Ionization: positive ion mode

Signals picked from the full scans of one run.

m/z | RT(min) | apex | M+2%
489.157 | 0.92 | 1.9e2 | -
503.174 | 0.92 | 1.8e2 | -
261.026 | 0.92 | 1.2e2 | -
867.173 | 0.92 | 1.0e2 | -
1066.209 | 0.92 | 8.4e1 | -
441.072 | 0.92 | 7.8e1 | -
543.088 | 0.93 | 1.0e3 | -
348.048 | 0.93 | 9.6e2 | -
325.093 | 0.93 | 4.3e2 | -
276.105 | 0.93 | 4.3e2 | -
335.045 | 0.93 | 3.9e2 | -
343.106 | 0.93 | 2.4e2 | -
127.041 | 0.93 | 2.3e2 | -
145.050 | 0.93 | 1.5e2 | -
161.090 | 0.93 | 1.3e2 | -
123.056 | 0.93 | 1.1e2 | -
1047.180 | 0.93 | 1.1e2 | -
381.037 | 0.94 | 3.4e3 | -
382.053 | 0.94 | 1.2e3 | -
383.054 | 0.94 | 8.9e2 | -
365.082 | 0.94 | 6.1e2 | -
723.132 | 0.94 | 5.2e2 | 17
1065.220 | 0.94 | 2.1e2 | -
707.152 | 0.94 | 1.7e2 | -
484.080 | 0.94 | 1.6e2 | -
476.129 | 0.94 | 1.1e2 | -
332.118 | 0.94 | 9.9e1 | -
738.087 | 0.94 | 9.5e1 | -
514.087 | 0.94 | 8.8e1 | -
263.002 | 0.95 | 6.0e2 | -
643.120 | 0.95 | 1.2e2 | -
613.109 | 0.95 | 1.1e2 | -
277.018 | 0.96 | 2.8e2 | -
460.170 | 0.96 | 2.2e2 | -
859.042 | 0.96 | 1.1e2 | -
229.146 | 0.96 | 7.8e1 | -
516.965 | 0.96 | 1.8e2 | -
118.088 | 0.97 | 2.8e2 | -
242.980 | 0.98 | 4.9e2 | -
623.012 | 0.98 | 1.2e2 | -
